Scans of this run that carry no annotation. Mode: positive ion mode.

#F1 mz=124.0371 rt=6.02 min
mass = 94.047 intensity = 60
mass = 95.052 intensity = 76
mass = 124.037 intensity = 1000

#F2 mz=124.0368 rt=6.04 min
mass = 79.054 intensity = 88
mass = 90.943 intensity = 73
mass = 112.039 intensity = 80
mass = 124.038 intensity = 1000

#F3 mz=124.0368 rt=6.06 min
mass = 82.069 intensity = 52
mass = 83.061 intensity = 113
mass = 109.028 intensity = 109
mass = 124.038 intensity = 1000

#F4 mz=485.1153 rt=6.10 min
mass = 140.067 intensity = 115
mass = 153.022 intensity = 86
mass = 175.040 intensity = 112
mass = 187.085 intensity = 57
mass = 193.000 intensity = 80
mass = 203.005 intensity = 83
mass = 225.043 intensity = 126
mass = 226.058 intensity = 69
mass = 227.037 intensity = 103
mass = 228.022 intensity = 37
mass = 271.136 intensity = 60
mass = 283.036 intensity = 77
mass = 285.035 intensity = 37
mass = 299.130 intensity = 40
mass = 300.071 intensity = 75
mass = 301.067 intensity = 112
mass = 302.051 intensity = 57
mass = 304.098 intensity = 57
mass = 346.035 intensity = 75
mass = 357.072 intensity = 57
mass = 358.078 intensity = 37
mass = 385.197 intensity = 69
mass = 453.309 intensity = 46
mass = 462.116 intensity = 60
mass = 482.275 intensity = 57
mass = 482.312 intensity = 43
mass = 485.119 intensity = 1000

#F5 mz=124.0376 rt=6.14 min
mass = 117.954 intensity = 114
mass = 124.038 intensity = 1000

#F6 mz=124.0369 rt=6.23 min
mass = 83.061 intensity = 87
mass = 124.036 intensity = 1000

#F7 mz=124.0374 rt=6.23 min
mass = 82.065 intensity = 72
mass = 83.066 intensity = 174
mass = 85.023 intensity = 106
mass = 124.037 intensity = 1000

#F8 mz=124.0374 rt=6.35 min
mass = 112.040 intensity = 73
mass = 119.024 intensity = 76
mass = 124.037 intensity = 1000

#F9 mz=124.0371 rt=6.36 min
mass = 96.044 intensity = 79
mass = 112.040 intensity = 58
mass = 124.037 intensity = 1000

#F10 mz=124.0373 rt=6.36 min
mass = 84.052 intensity = 61
mass = 124.037 intensity = 1000

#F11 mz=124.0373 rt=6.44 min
mass = 98.003 intensity = 219
mass = 98.024 intensity = 136
mass = 124.037 intensity = 1000

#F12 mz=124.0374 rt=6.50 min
mass = 102.956 intensity = 146
mass = 114.967 intensity = 191
mass = 124.037 intensity = 1000

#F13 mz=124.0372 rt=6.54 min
mass = 95.049 intensity = 95
mass = 111.026 intensity = 118
mass = 116.969 intensity = 55
mass = 124.037 intensity = 1000

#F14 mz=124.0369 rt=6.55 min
mass = 95.047 intensity = 211
mass = 112.038 intensity = 189
mass = 116.974 intensity = 94
mass = 124.037 intensity = 1000

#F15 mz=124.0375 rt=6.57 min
mass = 107.064 intensity = 81
mass = 124.038 intensity = 1000

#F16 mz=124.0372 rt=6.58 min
mass = 83.061 intensity = 171
mass = 84.960 intensity = 143
mass = 116.977 intensity = 186
mass = 119.015 intensity = 200
mass = 124.039 intensity = 1000

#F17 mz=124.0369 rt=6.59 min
mass = 74.937 intensity = 142
mass = 79.055 intensity = 118
mass = 80.049 intensity = 123
mass = 82.065 intensity = 104
mass = 83.049 intensity = 132
mass = 112.950 intensity = 113
mass = 116.972 intensity = 71
mass = 124.039 intensity = 1000

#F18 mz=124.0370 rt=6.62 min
mass = 91.023 intensity = 272
mass = 124.039 intensity = 1000

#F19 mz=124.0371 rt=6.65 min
mass = 97.043 intensity = 97
mass = 124.039 intensity = 1000

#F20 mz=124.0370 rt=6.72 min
mass = 95.048 intensity = 52
mass = 118.037 intensity = 65
mass = 120.054 intensity = 81
mass = 124.037 intensity = 1000

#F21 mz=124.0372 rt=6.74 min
mass = 115.964 intensity = 60
mass = 124.039 intensity = 1000

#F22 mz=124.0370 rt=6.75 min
mass = 88.020 intensity = 192
mass = 107.058 intensity = 115
mass = 124.036 intensity = 1000

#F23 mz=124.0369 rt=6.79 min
mass = 95.085 intensity = 76
mass = 97.082 intensity = 158
mass = 106.072 intensity = 140
mass = 124.036 intensity = 1000

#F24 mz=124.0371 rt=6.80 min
mass = 108.537 intensity = 133
mass = 124.037 intensity = 1000

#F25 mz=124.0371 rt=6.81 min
mass = 89.950 intensity = 112
mass = 97.067 intensity = 200
mass = 107.066 intensity = 136
mass = 115.968 intensity = 184
mass = 124.034 intensity = 1000

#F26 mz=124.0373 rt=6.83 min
mass = 107.056 intensity = 244
mass = 124.039 intensity = 1000

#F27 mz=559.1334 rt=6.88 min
mass = 123.033 intensity = 15
mass = 161.028 intensity = 12
mass = 197.970 intensity = 9
mass = 199.004 intensity = 11
mass = 207.026 intensity = 10
mass = 223.063 intensity = 73
mass = 224.065 intensity = 27
mass = 225.049 intensity = 39
mass = 227.041 intensity = 23
mass = 285.029 intensity = 14
mass = 295.183 intensity = 9
mass = 297.084 intensity = 24
mass = 298.091 intensity = 22
mass = 299.065 intensity = 62
mass = 300.062 intensity = 19
mass = 301.060 intensity = 35
mass = 302.061 intensity = 10
mass = 311.145 intensity = 15
mass = 325.165 intensity = 10
mass = 355.064 intensity = 31
mass = 355.175 intensity = 10
mass = 357.066 intensity = 88
mass = 357.159 intensity = 12
mass = 357.790 intensity = 12
mass = 358.066 intensity = 34
mass = 370.954 intensity = 13
mass = 371.098 intensity = 42
mass = 372.103 intensity = 44
mass = 373.097 intensity = 37
mass = 374.101 intensity = 12
mass = 375.095 intensity = 15
mass = 431.095 intensity = 11
mass = 490.286 intensity = 14
mass = 530.295 intensity = 10
mass = 557.299 intensity = 19
mass = 559.130 intensity = 1000

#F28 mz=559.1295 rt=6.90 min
mass = 167.053 intensity = 11
mass = 181.093 intensity = 10
mass = 196.010 intensity = 9
mass = 198.975 intensity = 11
mass = 223.065 intensity = 39
mass = 225.016 intensity = 10
mass = 225.045 intensity = 62
mass = 226.045 intensity = 32
mass = 227.039 intensity = 30
mass = 228.036 intensity = 13
mass = 254.996 intensity = 10
mass = 266.999 intensity = 20
mass = 287.991 intensity = 12
mass = 295.124 intensity = 10
mass = 297.087 intensity = 32
mass = 299.072 intensity = 20
mass = 300.065 intensity = 18
mass = 301.058 intensity = 21
mass = 301.096 intensity = 11
mass = 314.166 intensity = 10
mass = 352.153 intensity = 10
mass = 355.065 intensity = 14
mass = 356.111 intensity = 14
mass = 357.068 intensity = 31
mass = 358.063 intensity = 10
mass = 359.090 intensity = 11
mass = 371.102 intensity = 19
mass = 372.099 intensity = 36
mass = 373.109 intensity = 34
mass = 374.084 intensity = 14
mass = 374.100 intensity = 19
mass = 375.089 intensity = 13
mass = 521.437 intensity = 10
mass = 539.203 intensity = 11
mass = 554.016 intensity = 10
mass = 559.131 intensity = 1000

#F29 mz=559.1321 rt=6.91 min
mass = 109.102 intensity = 27
mass = 113.058 intensity = 34
mass = 123.041 intensity = 36
mass = 133.099 intensity = 28
mass = 161.132 intensity = 27
mass = 165.085 intensity = 27
mass = 193.015 intensity = 37
mass = 197.077 intensity = 32
mass = 200.856 intensity = 27
mass = 211.087 intensity = 27
mass = 220.176 intensity = 32
mass = 225.062 intensity = 96
mass = 226.043 intensity = 31
mass = 227.038 intensity = 33
mass = 239.127 intensity = 24
mass = 255.123 intensity = 23
mass = 269.002 intensity = 28
mass = 281.135 intensity = 30
mass = 282.926 intensity = 31
mass = 297.073 intensity = 36
mass = 298.083 intensity = 26
mass = 301.054 intensity = 50
mass = 332.182 intensity = 23
mass = 355.069 intensity = 32
mass = 357.077 intensity = 40
mass = 371.098 intensity = 41
mass = 372.100 intensity = 76
mass = 373.104 intensity = 86
mass = 375.076 intensity = 77
mass = 499.016 intensity = 28
mass = 516.210 intensity = 24
mass = 551.882 intensity = 23
mass = 555.340 intensity = 23
mass = 557.271 intensity = 38
mass = 557.411 intensity = 26
mass = 559.133 intensity = 1000

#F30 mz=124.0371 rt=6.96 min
mass = 107.055 intensity = 102
mass = 108.048 intensity = 155
mass = 124.038 intensity = 1000

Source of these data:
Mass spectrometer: maXis
Study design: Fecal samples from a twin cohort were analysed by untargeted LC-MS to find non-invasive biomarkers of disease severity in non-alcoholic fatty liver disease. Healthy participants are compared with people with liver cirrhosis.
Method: reverse phase C18, ESI positive, maXis II
Run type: blank
Dataset: twin study
Keywords: fecal, NAFLD, twins
Accession: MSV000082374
